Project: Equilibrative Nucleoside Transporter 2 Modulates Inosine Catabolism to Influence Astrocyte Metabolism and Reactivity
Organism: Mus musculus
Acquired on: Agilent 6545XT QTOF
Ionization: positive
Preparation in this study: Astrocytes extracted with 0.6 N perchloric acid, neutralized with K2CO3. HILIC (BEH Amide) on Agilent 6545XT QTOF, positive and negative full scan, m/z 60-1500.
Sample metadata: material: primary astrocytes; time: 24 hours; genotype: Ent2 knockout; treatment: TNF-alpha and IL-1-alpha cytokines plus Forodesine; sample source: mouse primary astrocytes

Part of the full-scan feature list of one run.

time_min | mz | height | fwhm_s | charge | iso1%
7.40 | 232.165 | 3.4e2 | 4 | - | -
7.40 | 108.080 | 3.3e2 | 4 | - | -
7.40 | 122.096 | 2.9e2 | 14 | - | -
7.40 | 180.997 | 2.5e2 | 4 | - | -
7.41 | 429.241 | 2.6e2 | 4 | - | -
7.42 | 251.982 | 3.5e2 | 9 | - | -
7.43 | 130.159 | 4.6e2 | 75 | - | -
7.44 | 706.082 | 4.7e2 | 3 | - | -
7.45 | 79.054 | 4.2e2 | 5 | - | -
7.45 | 705.938 | 4.1e2 | 2 | - | -
7.45 | 111.080 | 3.7e2 | 5 | - | -
7.45 | 823.765 | 3.3e2 | 2 | - | -
7.45 | 90.110 | 3.0e2 | 16 | - | -
7.46 | 706.225 | 4.9e2 | 2 | - | -
7.46 | 137.096 | 4.0e2 | 9 | - | -
7.46 | 823.594 | 3.7e2 | 3 | - | -
7.46 | 617.950 | 5.1e2 | 3 | - | -
7.47 | 140.126 | 2.9e2 | 4 | - | -
7.49 | 132.076 | 2.8e2 | 3 | - | -
7.51 | 139.075 | 3.6e2 | 15 | - | -
7.51 | 165.054 | 2.6e2 | 5 | - | -
7.52 | 153.091 | 3.8e2 | 6 | - | -
7.52 | 437.097 | 3.8e2 | 14 | - | -
7.53 | 159.168 | 1.1e3 | 83 | - | -
7.53 | 244.147 | 3.0e2 | 2 | - | -
7.55 | 218.185 | 4.3e2 | 9 | - | -
7.55 | 746.244 | 4.1e2 | 3 | - | -
7.56 | 375.098 | 4.3e2 | 39 | - | -
7.56 | 180.998 | 2.9e2 | 4 | - | -
7.56 | 155.070 | 2.7e2 | 6 | - | -
7.57 | 364.202 | 3.7e2 | 3 | - | -
7.57 | 79.054 | 2.8e2 | 6 | - | -
7.57 | 780.702 | 2.4e2 | 3 | - | -
7.58 | 281.048 | 5.0e2 | 30 | - | -
7.59 | 715.356 | 1.4e3 | 3 | 1 | 34
7.59 | 624.318 | 1.0e3 | 4 | - | -
7.59 | 1029.894 | 8.5e2 | 3 | - | -
7.59 | 712.789 | 7.1e2 | 4 | - | -
7.59 | 713.649 | 6.4e2 | 3 | - | -
7.59 | 715.930 | 6.4e2 | 4 | - | -
7.59 | 736.357 | 5.7e2 | 2 | - | -
7.59 | 716.071 | 5.4e2 | 5 | - | -
7.59 | 715.069 | 5.0e2 | 3 | - | -
7.59 | 718.643 | 5.0e2 | 3 | - | -
7.59 | 1009.298 | 4.8e2 | 2 | - | -
7.59 | 1013.498 | 4.7e2 | 2 | - | -
7.59 | 781.066 | 3.4e2 | 4 | - | -
7.60 | 624.192 | 1.5e3 | 4 | - | -
7.60 | 1000.894 | 1.5e3 | 3 | 1 | 74
7.60 | 1241.375 | 1.5e3 | 3 | 2 | 131
7.60 | 858.415 | 1.4e3 | 3 | 2 | 61
7.60 | 713.504 | 1.4e3 | 4 | - | -
7.60 | 715.644 | 1.4e3 | 4 | - | -
7.60 | 721.219 | 1.4e3 | 3 | - | -
7.60 | 834.246 | 1.2e3 | 3 | 3 | 137
7.60 | 721.075 | 1.2e3 | 4 | - | -
7.60 | 624.067 | 1.2e3 | 4 | - | -
7.60 | 841.085 | 1.1e3 | 3 | - | -
7.60 | 715.213 | 1.0e3 | 3 | 1 | 71
7.60 | 831.418 | 9.9e2 | 3 | 1 | 79
7.60 | 735.929 | 9.4e2 | 3 | - | -
7.60 | 840.916 | 8.4e2 | 3 | 3 | 126
7.60 | 720.931 | 8.4e2 | 3 | - | -
7.60 | 1005.293 | 8.0e2 | 3 | 1 | 52
7.60 | 1030.095 | 7.9e2 | 3 | - | -
7.60 | 835.082 | 7.7e2 | 4 | 3 | 89
7.60 | 623.942 | 7.5e2 | 5 | 2 | 86
7.60 | 841.418 | 7.2e2 | 3 | - | -
7.60 | 736.215 | 6.9e2 | 3 | - | -
7.60 | 1000.693 | 6.9e2 | 3 | - | -
7.60 | 1030.294 | 6.8e2 | 3 | - | -
7.60 | 1014.498 | 6.7e2 | 2 | - | -
7.60 | 1241.124 | 6.7e2 | 2 | - | -
7.60 | 721.504 | 6.6e2 | 3 | - | -
7.60 | 838.080 | 6.6e2 | 3 | 3 | 87
7.60 | 1029.692 | 6.2e2 | 3 | - | -
7.60 | 724.789 | 5.9e2 | 2 | - | -
7.60 | 1247.122 | 5.8e2 | 2 | 2 | 77
7.60 | 845.251 | 5.7e2 | 3 | 3 | 79
7.60 | 1014.298 | 5.7e2 | 3 | - | -
7.60 | 735.785 | 5.7e2 | 3 | - | -
7.60 | 859.082 | 5.7e2 | 2 | - | -
7.60 | 862.578 | 5.3e2 | 3 | - | -
7.60 | 724.645 | 5.3e2 | 4 | - | -
7.60 | 718.497 | 5.3e2 | 3 | - | -
7.60 | 1030.496 | 5.3e2 | 2 | - | -
7.60 | 1006.093 | 5.1e2 | 3 | - | -
7.60 | 730.938 | 5.0e2 | 2 | - | -
7.60 | 845.083 | 4.9e2 | 2 | 2 | 92
7.60 | 837.915 | 4.9e2 | 3 | 3 | 104
7.60 | 834.078 | 4.9e2 | 3 | - | -
7.60 | 1034.693 | 4.9e2 | 2 | - | -
7.60 | 724.503 | 4.8e2 | 4 | - | -
7.60 | 1034.894 | 4.8e2 | 3 | - | -
7.60 | 1013.898 | 4.8e2 | 3 | - | -
7.60 | 1247.375 | 4.4e2 | 2 | - | -
7.60 | 1009.499 | 4.4e2 | 2 | - | -
7.60 | 1035.093 | 4.4e2 | 2 | - | -
7.60 | 858.080 | 4.3e2 | 3 | - | -
7.60 | 1035.297 | 4.1e2 | 2 | - | -
7.60 | 721.644 | 4.0e2 | 3 | - | -
7.60 | 724.359 | 3.9e2 | 2 | - | -
7.60 | 845.754 | 3.7e2 | 3 | - | -
7.61 | 1001.697 | 1.3e3 | 3 | 1 | 61
7.61 | 1005.693 | 1.2e3 | 3 | 1 | 33
7.61 | 1005.493 | 1.1e3 | 3 | 1 | 34
7.61 | 834.748 | 1.1e3 | 3 | 2 | 58
7.61 | 621.945 | 9.8e2 | 4 | - | -
7.61 | 736.071 | 9.7e2 | 3 | - | -
7.61 | 858.247 | 9.3e2 | 4 | 3 | 146
7.61 | 1005.894 | 9.0e2 | 3 | - | -
7.61 | 715.791 | 8.3e2 | 3 | - | -
7.61 | 721.361 | 8.1e2 | 4 | - | -
7.61 | 725.074 | 5.3e2 | 2 | - | -
7.61 | 1009.097 | 4.8e2 | 2 | - | -
7.61 | 724.931 | 4.8e2 | 3 | - | -
7.61 | 1013.695 | 4.8e2 | 2 | 1 | 90
7.61 | 1013.295 | 4.5e2 | 2 | - | -
7.61 | 720.788 | 3.9e2 | 2 | - | -
7.61 | 1005.092 | 3.5e2 | 2 | - | -
7.61 | 235.060 | 3.4e2 | 3 | - | -
7.61 | 1026.289 | 3.2e2 | 2 | - | -
7.61 | 1034.493 | 2.9e2 | 2 | - | -
7.61 | 730.794 | 6.3e2 | 3 | - | -
7.61 | 623.815 | 4.9e2 | 3 | - | -
7.61 | 862.748 | 4.8e2 | 2 | - | -
7.61 | 855.579 | 3.7e2 | 2 | - | -
7.62 | 779.703 | 4.6e2 | 3 | - | -
7.62 | 857.575 | 3.7e2 | 4 | - | -
7.62 | 205.035 | 2.9e2 | 7 | - | -
7.63 | 780.795 | 5.3e2 | 13 | - | -
7.65 | 140.126 | 3.6e2 | 11 | - | -
7.65 | 281.164 | 3.5e2 | 4 | - | -
7.65 | 359.124 | 3.4e2 | 11 | - | -
7.66 | 144.102 | 3.8e2 | 8 | - | -
7.66 | 180.998 | 3.6e2 | 4 | - | -
7.66 | 857.369 | 3.2e2 | 3 | - | -
7.66 | 125.071 | 3.1e2 | 13 | - | -
7.66 | 779.517 | 4.1e2 | 6 | - | -
7.67 | 111.080 | 4.4e2 | 16 | - | -
7.67 | 210.196 | 3.0e2 | 5 | - | -
7.69 | 109.064 | 4.3e2 | 2 | - | -
7.70 | 132.076 | 4.5e2 | 5 | - | -
7.70 | 128.126 | 3.3e2 | 6 | - | -
7.70 | 250.987 | 3.1e2 | 4 | - | -
7.71 | 830.756 | 4.1e2 | 4 | - | -
7.71 | 212.095 | 3.3e2 | 10 | - | -
7.71 | 712.364 | 7.2e2 | 4 | - | -
7.71 | 712.220 | 6.7e2 | 4 | - | -
7.71 | 712.077 | 5.2e2 | 4 | - | -
7.71 | 712.650 | 4.0e2 | 4 | - | -
7.71 | 711.934 | 2.8e2 | 2 | - | -
7.72 | 712.506 | 5.5e2 | 3 | - | -
7.72 | 155.070 | 3.2e2 | 7 | - | -
7.73 | 172.181 | 4.9e2 | 20 | - | -
7.73 | 116.071 | 3.9e2 | 12 | - | -
7.74 | 113.115 | 3.6e2 | 22 | - | -
7.75 | 77.038 | 5.6e2 | 138 | - | -
7.75 | 90.110 | 3.2e2 | 12 | - | -
7.75 | 180.998 | 2.6e2 | 5 | - | -
7.76 | 482.270 | 5.3e2 | 10 | - | -
7.76 | 130.159 | 3.8e2 | 72 | - | -
7.76 | 180.904 | 2.7e2 | 5 | - | -
7.77 | 147.169 | 4.9e2 | 88 | - | -
7.77 | 954.077 | 3.3e2 | 5 | - | -
7.77 | 176.875 | 3.2e2 | 21 | - | -
7.78 | 138.066 | 5.0e2 | 67 | - | -
7.80 | 109.064 | 4.2e2 | 17 | - | -
7.80 | 144.102 | 2.8e2 | 3 | - | -
7.80 | 200.094 | 2.7e2 | 4 | - | -
7.81 | 137.097 | 3.2e2 | 7 | - | -
7.82 | 251.982 | 3.3e2 | 6 | - | -
7.82 | 84.045 | 2.8e2 | 4 | - | -
7.82 | 128.070 | 2.7e2 | 5 | - | -
7.82 | 108.080 | 2.6e2 | 3 | - | -
7.83 | 780.884 | 4.2e2 | 5 | - | -
7.84 | 780.794 | 4.2e2 | 2 | - | -
7.86 | 73.085 | 5.1e2 | 77 | - | -
7.86 | 153.091 | 4.2e2 | 7 | - | -
7.86 | 82.998 | 2.6e2 | 3 | - | -
7.86 | 155.069 | 3.3e2 | 8 | - | -
7.89 | 128.126 | 2.8e2 | 11 | - | -
7.91 | 79.054 | 3.1e2 | 5 | - | -
7.91 | 780.975 | 3.9e2 | 9 | - | -
7.91 | 137.097 | 3.0e2 | 8 | - | -
7.92 | 210.196 | 2.8e2 | 4 | - | -
7.93 | 101.060 | 4.4e2 | 17 | - | -
7.93 | 107.086 | 3.1e2 | 6 | - | -
7.94 | 127.075 | 2.8e2 | 10 | - | -
7.95 | 109.076 | 4.8e2 | 85 | - | -
7.96 | 139.075 | 3.6e2 | 25 | - | -
7.98 | 206.653 | 6.6e2 | 16 | - | -
8.00 | 287.208 | 4.9e2 | 11 | - | -
8.00 | 781.335 | 3.7e2 | 4 | - | -
8.01 | 218.185 | 4.3e2 | 41 | - | -
8.01 | 144.102 | 2.8e2 | 8 | - | -
8.01 | 952.299 | 1.4e3 | 19 | - | -
8.01 | 956.628 | 4.1e2 | 14 | - | -
8.01 | 857.871 | 3.8e2 | 5 | - | -
8.01 | 132.076 | 3.1e2 | 3 | - | -
8.01 | 957.519 | 3.0e2 | 2 | - | -
8.02 | 859.669 | 5.6e2 | 20 | - | -
8.02 | 1074.458 | 4.8e2 | 22 | - | -
8.02 | 957.299 | 3.3e2 | 8 | - | -
8.03 | 1074.332 | 5.1e2 | 24 | - | -
8.03 | 99.099 | 5.0e2 | 31 | - | -
8.03 | 859.469 | 4.3e2 | 9 | - | -
8.03 | 659.824 | 4.0e2 | 3 | - | -
8.04 | 1071.711 | 9.3e2 | 19 | - | -
8.04 | 859.568 | 4.4e2 | 12 | - | -
8.04 | 783.241 | 3.9e2 | 6 | - | -
8.04 | 180.998 | 2.5e2 | 4 | - | -
8.05 | 1074.084 | 4.6e2 | 13 | - | -
8.05 | 781.883 | 3.5e2 | 11 | - | -
8.05 | 957.184 | 2.4e2 | 3 | - | -
8.06 | 779.337 | 1.1e3 | 24 | - | -
8.06 | 714.560 | 8.4e2 | 18 | - | -
8.06 | 957.628 | 2.9e2 | 6 | - | -
8.06 | 953.078 | 6.8e2 | 23 | - | -
8.06 | 1071.085 | 3.9e2 | 3 | - | -
8.06 | 144.102 | 3.3e2 | 4 | - | -
8.07 | 1071.836 | 7.2e2 | 23 | - | -
8.07 | 781.702 | 6.5e2 | 14 | - | -
8.07 | 953.190 | 4.9e2 | 26 | - | -
8.07 | 1074.583 | 3.8e2 | 7 | - | -
8.08 | 857.270 | 9.8e2 | 25 | 2 | 80
8.08 | 954.853 | 7.6e2 | 24 | - | -
8.08 | 714.977 | 6.2e2 | 11 | - | -
8.08 | 1071.209 | 6.0e2 | 20 | - | -
8.08 | 716.557 | 5.7e2 | 5 | - | -
8.08 | 857.069 | 3.6e2 | 4 | - | -
8.08 | 153.091 | 3.0e2 | 13 | - | -
8.09 | 857.471 | 1.2e3 | 15 | - | -
8.09 | 155.070 | 3.1e2 | 6 | - | -
8.10 | 857.571 | 1.4e3 | 19 | - | -
8.10 | 714.727 | 1.2e3 | 17 | - | -
8.10 | 714.811 | 1.1e3 | 13 | - | -
8.10 | 857.671 | 9.0e2 | 21 | - | -
8.10 | 1071.335 | 8.5e2 | 22 | - | -
8.10 | 955.298 | 6.4e2 | 19 | - | -
8.10 | 781.791 | 4.5e2 | 21 | - | -
8.10 | 1224.525 | 3.7e2 | 6 | - | -
8.11 | 359.124 | 3.1e2 | 11 | - | -
8.11 | 128.126 | 2.9e2 | 8 | - | -
8.11 | 857.370 | 1.4e3 | 19 | - | -
8.11 | 954.964 | 9.1e2 | 18 | - | -
8.11 | 714.894 | 8.0e2 | 20 | - | -
8.11 | 781.519 | 6.7e2 | 12 | - | -
8.11 | 781.609 | 6.3e2 | 9 | - | -
8.11 | 153.138 | 5.2e2 | 66 | - | -
8.11 | 716.475 | 4.1e2 | 18 | - | -
8.11 | 956.851 | 3.6e2 | 21 | - | -
8.11 | 716.643 | 3.5e2 | 7 | - | -
8.11 | 107.086 | 3.0e2 | 7 | - | -
8.12 | 779.793 | 1.4e3 | 23 | - | -
8.12 | 1071.461 | 1.2e3 | 18 | - | -
8.12 | 952.968 | 1.1e3 | 24 | - | -
8.12 | 1071.961 | 5.4e2 | 27 | - | -
8.12 | 780.065 | 5.1e2 | 9 | - | -
8.12 | 956.740 | 4.9e2 | 17 | - | -
8.12 | 955.520 | 3.6e2 | 3 | - | -
8.12 | 140.126 | 2.9e2 | 4 | - | -
8.13 | 955.186 | 7.8e2 | 22 | - | -
8.13 | 714.477 | 7.1e2 | 21 | - | -
8.13 | 781.335 | 5.7e2 | 3 | - | -
8.13 | 954.741 | 5.2e2 | 24 | 3 | 168
8.14 | 779.245 | 6.2e2 | 23 | - | -
8.14 | 1074.207 | 6.2e2 | 22 | - | -
8.14 | 857.871 | 5.5e2 | 11 | - | -
8.14 | 957.407 | 4.5e2 | 10 | - | -
8.14 | 957.183 | 4.5e2 | 4 | - | -
8.14 | 819.148 | 4.2e2 | 7 | - | -
8.14 | 127.074 | 3.6e2 | 11 | - | -
8.15 | 714.645 | 1.2e3 | 15 | - | -
8.15 | 857.170 | 7.0e2 | 18 | - | -
8.15 | 781.426 | 5.9e2 | 24 | - | -
8.15 | 819.049 | 5.3e2 | 7 | - | -
8.16 | 910.274 | 5.9e2 | 5 | - | -
8.16 | 909.829 | 5.7e2 | 9 | 3 | 110
8.16 | 779.884 | 1.1e3 | 15 | - | -
8.16 | 1071.585 | 1.1e3 | 22 | - | -
8.16 | 783.060 | 4.2e2 | 5 | - | -
8.16 | 819.248 | 4.0e2 | 5 | - | -
8.16 | 84.045 | 2.9e2 | 4 | - | -
8.17 | 952.188 | 5.7e2 | 23 | - | -
8.17 | 955.410 | 5.2e2 | 25 | - | -
8.18 | 909.716 | 5.0e2 | 3 | 3 | 169
8.18 | 956.961 | 4.6e2 | 10 | - | -
8.18 | 172.181 | 2.7e2 | 5 | - | -
8.19 | 909.940 | 7.0e2 | 8 | - | -
8.20 | 779.976 | 6.4e2 | 23 | - | -
8.20 | 1072.087 | 3.9e2 | 15 | - | -
8.20 | 112.076 | 2.6e2 | 3 | - | -
8.20 | 1076.329 | 2.6e2 | 4 | - | -
8.20 | 251.982 | 2.3e2 | 3 | - | -
8.21 | 79.054 | 3.8e2 | 14 | - | -
8.21 | 859.768 | 4.3e2 | 12 | - | -
8.21 | 250.986 | 3.2e2 | 10 | - | -
8.21 | 859.867 | 3.2e2 | 4 | - | -
8.22 | 956.736 | 4.1e2 | 2 | - | -
8.24 | 715.063 | 5.2e2 | 9 | - | -
8.24 | 137.097 | 3.6e2 | 16 | - | -
8.25 | 132.076 | 3.3e2 | 4 | - | -
8.25 | 84.045 | 2.9e2 | 2 | - | -
8.26 | 780.068 | 3.7e2 | 4 | - | -
8.26 | 165.054 | 2.9e2 | 5 | - | -
8.28 | 111.080 | 5.3e2 | 7 | - | -
8.28 | 127.074 | 3.8e2 | 4 | - | -
8.31 | 375.098 | 2.8e2 | 21 | - | -
8.31 | 153.091 | 2.7e2 | 6 | - | -
8.32 | 125.071 | 3.6e2 | 6 | - | -
8.32 | 129.102 | 3.3e2 | 15 | - | -
8.33 | 205.035 | 2.4e2 | 3 | - | -
8.36 | 128.126 | 2.7e2 | 5 | - | -
8.37 | 55.054 | 5.3e2 | 58 | - | -
8.37 | 155.070 | 2.9e2 | 10 | - | -
8.38 | 90.110 | 2.7e2 | 2 | - | -
8.40 | 250.987 | 3.7e2 | 37 | - | -
8.40 | 99.099 | 3.6e2 | 8 | - | -
8.40 | 128.070 | 3.0e2 | 4 | - | -
8.41 | 304.898 | 3.3e2 | 15 | - | -
8.41 | 205.035 | 2.9e2 | 2 | - | -
8.42 | 122.096 | 3.4e2 | 7 | - | -
8.44 | 100.076 | 3.4e2 | 6 | - | -
8.44 | 183.101 | 3.0e2 | 2 | - | -
8.45 | 79.054 | 3.3e2 | 10 | - | -
8.45 | 261.174 | 2.6e2 | 4 | - | -
8.46 | 251.981 | 2.5e2 | 4 | - | -
8.48 | 103.086 | 5.0e2 | 201 | - | -
8.48 | 137.097 | 3.8e2 | 12 | - | -
8.48 | 125.071 | 2.9e2 | 5 | - | -
8.49 | 139.075 | 3.9e2 | 15 | - | -
8.49 | 375.097 | 3.2e2 | 6 | - | -
8.51 | 184.073 | 3.8e2 | 4 | - | -
8.52 | 84.045 | 3.2e2 | 19 | - | -
8.52 | 107.086 | 2.6e2 | 5 | - | -
8.54 | 175.119 | 3.9e2 | 11 | - | -
8.55 | 155.069 | 2.8e2 | 5 | - | -
8.55 | 901.833 | 3.8e2 | 3 | - | -
8.55 | 128.126 | 3.3e2 | 2 | - | -
8.59 | 902.110 | 4.3e2 | 18 | - | -
8.59 | 826.848 | 4.3e2 | 4 | - | -
8.59 | 127.075 | 3.2e2 | 9 | - | -
8.60 | 992.020 | 4.0e2 | 8 | - | -
8.60 | 123.055 | 3.5e2 | 4 | - | -
8.64 | 90.110 | 3.3e2 | 4 | - | -
8.65 | 992.220 | 3.7e2 | 12 | - | -
8.66 | 902.020 | 6.8e2 | 14 | - | -
8.68 | 137.097 | 2.5e2 | 3 | - | -
8.69 | 115.076 | 4.5e2 | 8 | - | -
8.70 | 111.080 | 4.9e2 | 8 | - | -
8.70 | 902.202 | 3.8e2 | 13 | - | -
8.72 | 113.109 | 5.8e2 | 29 | - | -
8.72 | 99.099 | 3.7e2 | 28 | - | -
8.74 | 399.346 | 3.4e2 | 21 | - | -
8.74 | 100.076 | 2.4e2 | 4 | - | -
8.75 | 79.054 | 2.9e2 | 9 | - | -
8.76 | 128.070 | 4.5e2 | 3 | - | -
8.76 | 320.874 | 3.2e2 | 5 | - | -
8.76 | 122.096 | 2.6e2 | 6 | - | -
8.77 | 902.200 | 3.4e2 | 3 | - | -
8.77 | 153.091 | 3.1e2 | 9 | - | -
8.78 | 901.838 | 4.8e2 | 22 | - | -
8.78 | 152.070 | 2.7e2 | 5 | - | -
8.80 | 125.071 | 3.2e2 | 7 | - | -
8.83 | 100.075 | 3.0e2 | 3 | - | -
8.85 | 137.097 | 2.9e2 | 5 | - | -
8.87 | 991.920 | 4.5e2 | 26 | - | -
8.88 | 156.148 | 3.0e2 | 11 | - | -
8.89 | 109.064 | 4.0e2 | 17 | - | -
8.89 | 124.076 | 3.1e2 | 3 | - | -
8.90 | 375.098 | 3.7e2 | 12 | - | -
8.90 | 165.054 | 3.1e2 | 5 | - | -
8.90 | 992.319 | 4.6e2 | 8 | - | -
8.90 | 902.203 | 4.4e2 | 9 | - | -
8.90 | 763.324 | 3.5e2 | 4 | - | -
8.91 | 174.160 | 9.5e2 | 14 | - | -
8.91 | 763.402 | 3.7e2 | 7 | - | -
8.92 | 901.747 | 3.6e2 | 6 | - | -
8.93 | 992.221 | 5.3e2 | 16 | - | -
8.94 | 992.021 | 4.9e2 | 27 | - | -
8.94 | 991.820 | 3.3e2 | 4 | - | -
8.95 | 177.094 | 3.6e2 | 14 | - | -
8.95 | 901.929 | 7.7e2 | 32 | - | -
8.95 | 261.191 | 3.0e2 | 8 | - | -
8.96 | 263.145 | 1.1e3 | 17 | - | -
8.96 | 172.181 | 3.0e2 | 4 | - | -
8.97 | 686.283 | 8.0e2 | 13 | - | -
8.97 | 707.262 | 6.6e2 | 16 | - | -
8.97 | 902.111 | 5.9e2 | 12 | - | -
8.99 | 992.420 | 3.1e2 | 3 | - | -
9.00 | 143.154 | 3.9e2 | 10 | - | -
9.00 | 79.054 | 3.7e2 | 21 | - | -
9.00 | 86.060 | 1.0e3 | 95 | - | -
9.00 | 137.097 | 2.7e2 | 5 | - | -
9.01 | 100.076 | 3.2e2 | 8 | - | -
9.01 | 155.069 | 2.7e2 | 3 | - | -
9.01 | 687.281 | 2.5e2 | 4 | - | -
9.02 | 826.853 | 3.4e2 | 3 | - | -
9.02 | 130.159 | 3.1e2 | 7 | - | -
